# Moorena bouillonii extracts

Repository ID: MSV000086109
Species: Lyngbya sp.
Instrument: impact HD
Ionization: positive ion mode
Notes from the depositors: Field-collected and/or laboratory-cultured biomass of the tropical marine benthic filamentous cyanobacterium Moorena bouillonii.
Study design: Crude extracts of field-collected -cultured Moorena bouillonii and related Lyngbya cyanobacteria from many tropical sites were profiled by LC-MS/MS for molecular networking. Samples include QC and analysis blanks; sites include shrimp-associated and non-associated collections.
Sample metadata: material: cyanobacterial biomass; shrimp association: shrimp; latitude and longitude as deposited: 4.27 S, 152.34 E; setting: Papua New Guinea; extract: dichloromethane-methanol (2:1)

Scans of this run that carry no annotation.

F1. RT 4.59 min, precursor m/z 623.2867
strong (>30%): 540.0044 623.2866
medium (5-30%): 331.9446 393.9635 413.9710 415.9672 455.9825 475.9902 477.9861 503.2418 515.2412 531.2371 532.2411 541.0069 549.2498 550.2546 551.2623 558.0151 559.2341 560.2357 605.2757 606.2792
weak (<5%): 289.9310 351.9517 521.2524 533.2503 552.2663 577.2470

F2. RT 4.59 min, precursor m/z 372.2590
strong (>30%): 336.2809
medium (5-30%): 337.2843 372.2588
weak (<5%): 98.0302 102.0625 143.0728 144.0786 338.2884

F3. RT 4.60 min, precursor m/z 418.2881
strong (>30%): 336.2808
medium (5-30%): 337.2844 350.2964
weak (<5%): 88.0457 102.0626 116.0433 120.0757 148.0734 338.2876 350.2591 351.3002 364.3134 386.2383 418.2863

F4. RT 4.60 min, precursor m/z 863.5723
strong (>30%): 336.2802 372.2579 374.2559 400.2564 418.2879 432.2813
medium (5-30%): 162.0911 337.2867 364.2779 373.2615 396.3042 401.2600 402.2535 419.2865 427.2369 429.2536 433.2888 434.2807 435.2757 454.2652 488.2320
weak (<5%): 95.0553 365.2790 375.2597 408.2230 428.2456 431.2709 490.2275

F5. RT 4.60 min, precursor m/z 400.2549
strong (>30%): 364.2775 400.2543
medium (5-30%): 365.2784
weak (<5%): 88.0435 123.0554 304.2518 340.2282 354.3665 366.2843

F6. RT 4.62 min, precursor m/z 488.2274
strong (>30%): 370.2434 406.2215 408.2189
medium (5-30%): 371.2469 372.2413 407.2247 409.2219 452.2489 488.2275
weak (<5%): 334.2647 373.2450 410.2171 453.2516 454.2448

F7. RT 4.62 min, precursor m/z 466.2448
strong (>30%): 370.2434 406.2212 408.2187 434.2169
medium (5-30%): 102.0628 144.0786 162.0912 371.2464 372.2410 398.2396 399.2427 400.2370 407.2249 409.2221 435.2204 436.2148 466.2443
weak (<5%): 130.0614 131.0457 156.0799 163.0946 356.2273 373.2438 392.2056 394.2039 410.2177 437.2174 438.2126

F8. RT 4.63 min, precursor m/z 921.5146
strong (>30%): 418.2873 454.2647 488.2272 490.2241
medium (5-30%): 336.2807 370.2433 372.2588 373.2624 374.2583 406.2215 407.2246 408.2184 419.2894 452.2488 455.2679 456.2635 489.2313 491.2291
weak (<5%): 337.2856 371.2455 375.2587 409.2218 410.2195 420.2953 453.2538 457.2691 492.2229 917.6801

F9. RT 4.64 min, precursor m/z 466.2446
strong (>30%): 370.2433 406.2211 408.2187 434.2172
medium (5-30%): 102.0626 144.0788 162.0910 371.2466 372.2410 398.2394 399.2430 400.2374 407.2245 409.2221 435.2208 436.2146 466.2433
weak (<5%): 70.0317 130.0609 131.0455 156.0798 356.2265 373.2448 392.2052 394.2035 410.2164 437.2176 438.2120

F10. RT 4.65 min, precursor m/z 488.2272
strong (>30%): 370.2433 406.2213 408.2188
medium (5-30%): 371.2465 372.2409 407.2248 409.2217 452.2493 488.2271
weak (<5%): 334.2650 373.2440 410.2170 453.2523 454.2470

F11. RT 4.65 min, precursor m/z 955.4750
strong (>30%): 406.2214 488.2272 490.2247
medium (5-30%): 370.2435 407.2249 408.2191 409.2226 452.2496 454.2474 489.2304 491.2277 492.2230
weak (<5%): 371.2467 372.2413 410.2175 453.2529 455.2499 493.2252

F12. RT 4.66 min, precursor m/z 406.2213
strong (>30%): 370.2429 406.2212
medium (5-30%): 371.2462 372.2412
weak (<5%): 98.0309 102.0627 143.0695 144.0776 171.1192 334.2661 373.2447

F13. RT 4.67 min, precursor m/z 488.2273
strong (>30%): 370.2433 406.2213 408.2186
medium (5-30%): 371.2466 372.2413 407.2245 409.2220 452.2492 488.2271
weak (<5%): 334.2645 373.2441 410.2167 453.2526 454.2472

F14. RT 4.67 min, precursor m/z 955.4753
strong (>30%): 406.2217 488.2273 490.2248
medium (5-30%): 370.2434 407.2251 408.2191 409.2226 452.2496 454.2479 489.2307 491.2281 492.2231
weak (<5%): 371.2475 372.2412 410.2172 453.2531 455.2510 493.2253

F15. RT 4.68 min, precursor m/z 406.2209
strong (>30%): 370.2430 406.2211
medium (5-30%): 371.2468 372.2412
weak (<5%): 98.0310 102.0633 113.0569 143.0691 144.0780 334.2647 373.2454

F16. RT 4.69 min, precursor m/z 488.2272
strong (>30%): 370.2435 406.2215 408.2189
medium (5-30%): 371.2469 372.2411 407.2251 409.2219 452.2491 488.2271
weak (<5%): 334.2647 373.2438 410.2168 453.2527 454.2474

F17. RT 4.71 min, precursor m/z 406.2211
strong (>30%): 370.2436 406.2213
medium (5-30%): 371.2474 372.2408
weak (<5%): 98.0302 102.0624 143.0706 144.0774 156.0800 334.2644 373.2423

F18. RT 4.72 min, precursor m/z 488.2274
strong (>30%): 370.2434 406.2215 408.2189
medium (5-30%): 371.2468 372.2414 407.2248 409.2222 452.2494 488.2274
weak (<5%): 334.2649 373.2445 410.2168 453.2522 454.2467

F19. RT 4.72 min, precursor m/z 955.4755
strong (>30%): 406.2216 488.2273 490.2248
medium (5-30%): 370.2436 407.2249 408.2190 409.2223 452.2496 454.2473 489.2305 491.2281 492.2231
weak (<5%): 371.2469 372.2415 410.2173 453.2531 455.2507 493.2255

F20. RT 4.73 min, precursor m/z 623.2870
strong (>30%): 477.9856 540.0042 558.0157 623.2865
medium (5-30%): 289.9316 331.9445 351.9518 393.9639 413.9711 415.9674 455.9830 457.9795 475.9897 531.2368 541.0052 550.2552 551.2644 559.2328 605.2758 606.2798

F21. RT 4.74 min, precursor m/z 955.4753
strong (>30%): 406.2217 488.2273 490.2249
medium (5-30%): 370.2436 407.2249 408.2191 409.2223 452.2498 453.2530 454.2480 489.2308 491.2279 492.2227
weak (<5%): 371.2469 372.2413 410.2171 455.2511 493.2258

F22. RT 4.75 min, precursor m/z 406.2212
strong (>30%): 370.2442 371.2465 406.2229
medium (5-30%): 148.9995 372.2408
weak (<5%): 98.0316 102.0630 109.0727 144.0804 171.1183 220.1114 334.2606 341.1765 373.2470 403.3099

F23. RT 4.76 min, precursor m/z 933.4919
strong (>30%): 406.2219 408.2198 434.2151 466.2442 468.2414 488.2288
medium (5-30%): 180.0434 370.2459 407.2212 409.2249 410.2133 432.3075 433.3070 435.2183 436.2197 452.2479 463.3340 464.3314 465.2796 465.3294 467.2478 468.2789 469.2440 469.2881 471.2417 489.2314 490.2227 492.2235

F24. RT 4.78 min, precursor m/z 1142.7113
strong (>30%): 156.0794 213.1434 1142.7087
medium (5-30%): 100.0825 116.0445 128.0815 150.0678 157.0829 182.0983 214.1461 243.1561 328.2141 356.1629 372.1841 452.3465 690.3804 900.5411 1057.6488
weak (<5%): 287.1303 355.1577 357.1705 373.1838 397.2985 409.3423 453.3334 842.4673 901.5408 930.5544

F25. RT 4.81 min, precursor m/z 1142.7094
strong (>30%): 156.0800 1142.7090
medium (5-30%): 100.0847 128.0818 150.0684 157.0829 182.0977 213.1425 243.1552 287.1228 325.2382 357.1740 372.1825 452.3395 503.2860 504.2842 690.3781 833.4966 900.5477 1027.6375 1139.6862
weak (<5%): 373.1940 453.3287 842.4716 860.4888 901.5427 930.5593 1098.7203

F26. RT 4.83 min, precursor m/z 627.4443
strong (>30%): 627.4444
medium (5-30%): 532.2397 560.2363 606.2790 624.0327 624.2891 625.2919
weak (<5%): 283.2135 465.3558 476.2185 477.2204 478.2260 486.2335 487.2306 504.2423 516.2461 522.2556 531.2354 533.2426 550.2486 551.2581 552.2642 561.2363 578.2444 588.3448 592.2645 607.2820 625.0347

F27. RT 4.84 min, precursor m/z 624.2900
strong (>30%): 622.0285
medium (5-30%): 531.2370 540.0040 559.2329 605.2758 624.2892
weak (<5%): 331.9441 351.9516 393.9648 413.9704 415.9664 455.9833 475.9895 477.9854 485.2308 515.2415 532.2401 541.0056 549.2480 550.2547 551.2628 558.0151 560.2357 577.2443 591.2594 606.2783

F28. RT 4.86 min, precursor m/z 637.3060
strong (>30%): 337.0150 393.0804 525.1779 581.2416 582.2449 637.3051
medium (5-30%): 147.0944 469.1139 526.1810 552.2712 553.2739 583.2477
weak (<5%): 189.1446 239.0327 295.0979 338.0197 394.0833 479.2430 493.2591 527.1837 537.2481 538.2548 551.2642 561.2509 565.2394 579.2581 607.2562 621.2722

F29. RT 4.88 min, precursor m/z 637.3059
strong (>30%): 337.0150 393.0797 525.1780 581.2415 582.2450
medium (5-30%): 147.0934 394.0829 469.1144 526.1808 552.2708 583.2468 637.3049
weak (<5%): 189.1442 239.0320 295.0970 338.0197 470.1159 479.2411 493.2557 527.1857 537.2484 547.2362 551.2668 553.2733 565.2448 579.2609 607.2581 621.2687

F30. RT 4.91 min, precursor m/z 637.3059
strong (>30%): 337.0143 393.0795 525.1782 581.2418 582.2452 637.3052
medium (5-30%): 147.0939 394.0831 469.1146 526.1812 583.2471
weak (<5%): 189.1457 239.0321 260.9774 295.0988 338.0180 355.0241 449.1451 470.1173 527.1844 538.2596 552.2731

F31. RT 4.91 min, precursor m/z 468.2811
strong (>30%): 350.2968
medium (5-30%): 351.3001 386.2746 432.3036
weak (<5%): 336.2805 352.3036 370.2426 387.2785 388.2727 406.2210 433.3066

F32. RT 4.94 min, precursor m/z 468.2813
strong (>30%): 350.2967
medium (5-30%): 351.3000 432.3025
weak (<5%): 352.3034 370.2436 386.2751 388.2722 398.2393 406.2214 433.3064

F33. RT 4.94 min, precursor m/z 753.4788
strong (>30%): 679.4035 680.4068 753.4778
medium (5-30%): 301.0785 373.1022 385.1767 457.2000 467.2588 495.2895 539.2820 554.3047 567.3127 581.3285 586.2949 595.3449 609.3631 637.3903 638.3991 667.4026 681.4114 707.4348 734.3579 735.4684 736.4702
weak (<5%): 185.0224 453.2043 511.2494 568.3160

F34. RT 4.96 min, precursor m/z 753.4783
strong (>30%): 679.4043 680.4082 753.4783
medium (5-30%): 301.0786 373.1035 385.1769 457.2013 495.2901 496.2925 511.2490 554.3047 567.3136 568.3154 581.3263 595.3463 609.3599 637.3929 638.3970 667.4013 681.4119 707.4363 734.3585 735.4684 736.4702
weak (<5%): 185.0228 467.2573 586.2971 674.3394

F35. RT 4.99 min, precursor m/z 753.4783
strong (>30%): 679.4042 680.4072 753.4780
medium (5-30%): 301.0780 373.1045 385.1765 457.1990 495.2901 496.2947 511.2490 554.3043 567.3121 568.3144 586.2952 609.3614 637.3917 667.4033 681.4107 707.4367 735.4675 736.4697
weak (<5%): 185.0224 375.2438 415.1516 555.3104 581.3274 595.3444 638.3973

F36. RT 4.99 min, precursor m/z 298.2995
strong (>30%): 228.2164 298.2992
medium (5-30%): 229.2193 257.2334
weak (<5%): 83.0529 85.0697 88.0454 88.0820 89.0288 95.0562 97.0350 102.0632 103.0465 107.0580 109.0739 111.0903 116.0809 121.0769 123.0907 130.0987 135.0930 144.1150 158.1320 172.1490 242.2326 256.2512 275.2460 283.0197

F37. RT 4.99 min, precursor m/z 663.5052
strong (>30%): 125.0342 143.1196 157.0637
medium (5-30%): 101.0312 111.0892 123.0541 144.1233 151.0527 158.0676 169.0789 183.0823 241.1281 293.1647
weak (<5%): 69.0362 97.0357 126.0361 143.0620 203.0871 209.1010 221.1740 235.1159 261.1342 439.3186 531.2379 559.2293 575.2695 605.2745 635.2870

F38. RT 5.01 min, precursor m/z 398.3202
strong (>30%): 338.2964 366.2926
medium (5-30%): 162.0911 339.2997 367.2955
weak (<5%): 70.0312 98.0304 102.0629 130.0611 144.0788 156.0798 306.2679 324.2803 340.3026 368.2991 398.3201

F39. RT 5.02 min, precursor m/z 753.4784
strong (>30%): 679.4039 680.4075 753.4792
medium (5-30%): 495.2898 567.3143 681.4127 735.4675
weak (<5%): 185.0213 301.0780 338.2975 373.1042 385.1757 401.2919 420.3035 425.1741 457.1986 496.2942 511.2509 554.3035 568.3167 595.3441 609.3647 637.3948 651.3755 667.4001 668.4012 707.4323 736.4716

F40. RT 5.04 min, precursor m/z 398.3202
strong (>30%): 338.2964 366.2927
medium (5-30%): 162.0908 339.2995 367.2956
weak (<5%): 70.0315 98.0305 102.0625 130.0612 144.0783 156.0799 306.2683 324.2806 340.3021 368.2997 398.3203

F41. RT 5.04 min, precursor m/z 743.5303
strong (>30%): 743.5306
weak (<5%): 338.2969 420.3022

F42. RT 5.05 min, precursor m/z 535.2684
strong (>30%): 535.2684
medium (5-30%): 223.0467 284.9975 299.0506 355.0620 435.2507 507.2732
weak (<5%): 73.0135 224.0480 225.0273 266.9866 281.0385 285.9986 300.0519 303.0090 356.0628 357.0607 371.0913 433.1971 434.2399 436.2552 447.2122 448.2162 461.2290 462.2370 463.2762 506.2285 508.2778

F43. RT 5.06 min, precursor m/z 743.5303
strong (>30%): 743.5302
weak (<5%): 743.3662

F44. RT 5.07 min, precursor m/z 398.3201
strong (>30%): 338.2962 366.2927
medium (5-30%): 162.0911 339.2996 367.2957
weak (<5%): 70.0314 98.0314 102.0627 130.0609 144.0782 156.0797 306.2685 324.2793 340.3027 368.2972 398.3188

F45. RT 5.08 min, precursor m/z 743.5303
strong (>30%): 743.5303
weak (<5%): 338.2976 420.3023

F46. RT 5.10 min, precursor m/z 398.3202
strong (>30%): 338.2964 366.2927
medium (5-30%): 162.0908 339.2993 367.2955
weak (<5%): 70.0314 98.0319 102.0626 130.0611 144.0783 156.0794 306.2676 324.2814 340.3021 368.2986 398.3202

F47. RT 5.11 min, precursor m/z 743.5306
strong (>30%): 743.5305
weak (<5%): 338.2964 420.3043

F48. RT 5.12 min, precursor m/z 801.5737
strong (>30%): 801.5731

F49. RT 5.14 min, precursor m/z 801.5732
strong (>30%): 801.5731

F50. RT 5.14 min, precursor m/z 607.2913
strong (>30%): 607.2914
medium (5-30%): 533.2527 534.2564 535.2678
weak (<5%): 434.2444 447.2134 459.2106 460.2216 461.2279 462.2312 473.2261 487.2434 505.2195 506.2282 506.2594 507.2693 517.2608 519.2379 520.2473 536.2706 537.2771 550.2556 561.2489 578.2549 579.2913

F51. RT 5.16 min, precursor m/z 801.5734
strong (>30%): 801.5731
